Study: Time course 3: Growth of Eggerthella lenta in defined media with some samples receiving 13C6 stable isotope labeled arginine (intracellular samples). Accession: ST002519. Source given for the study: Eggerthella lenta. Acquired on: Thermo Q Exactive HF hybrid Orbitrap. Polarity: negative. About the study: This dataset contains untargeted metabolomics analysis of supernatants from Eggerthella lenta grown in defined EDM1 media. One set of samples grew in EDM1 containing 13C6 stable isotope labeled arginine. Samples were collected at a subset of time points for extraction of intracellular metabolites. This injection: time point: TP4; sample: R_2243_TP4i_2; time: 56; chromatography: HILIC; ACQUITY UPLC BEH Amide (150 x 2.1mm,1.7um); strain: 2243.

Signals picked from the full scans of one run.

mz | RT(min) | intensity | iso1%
293.1763 | 9.59 | 1.7e4 | -
330.8799 | 9.59 | 1.4e4 | -
119.0350 | 9.61 | 4.5e4 | -
232.9447 | 9.61 | 2.7e4 | -
140.9861 | 9.61 | 1.7e4 | -
78.9468 | 9.61 | 1.4e4 | -
96.7014 | 9.61 | 1.3e4 | -
301.9686 | 9.61 | 1.2e4 | -
336.8877 | 9.62 | 6.3e4 | -
434.8648 | 9.62 | 6.3e4 | -
532.8421 | 9.62 | 4.7e4 | -
284.9161 | 9.62 | 4.2e4 | -
131.1090 | 9.62 | 3.0e4 | -
105.0194 | 9.62 | 2.8e4 | -
194.8950 | 9.62 | 2.6e4 | -
304.9681 | 9.62 | 1.8e4 | -
84.0091 | 9.62 | 1.3e4 | -
232.9026 | 9.62 | 1.3e4 | -
135.0299 | 9.63 | 1.2e5 | -
165.0405 | 9.63 | 6.6e4 | -
346.8430 | 9.63 | 4.8e4 | -
133.0143 | 9.63 | 3.0e4 | -
147.0299 | 9.63 | 1.9e4 | -
85.0044 | 9.63 | 1.8e4 | -
179.0562 | 9.63 | 1.4e4 | -
237.0842 | 9.63 | 1.3e4 | -
117.9287 | 9.64 | 1.7e5 | 9
547.0748 | 9.64 | 4.1e4 | -
280.0433 | 9.64 | 2.4e4 | -
281.0089 | 9.64 | 1.6e4 | -
74.0248 | 9.64 | 1.4e4 | -
382.9565 | 9.65 | 7.5e4 | -
114.9341 | 9.65 | 6.5e4 | -
289.0333 | 9.65 | 3.6e4 | -
384.9520 | 9.65 | 3.0e4 | -
502.9155 | 9.65 | 2.6e4 | -
578.9111 | 9.65 | 2.1e4 | -
332.9806 | 9.65 | 1.2e4 | -
480.9337 | 9.67 | 5.6e4 | -
118.9269 | 9.67 | 4.2e4 | -
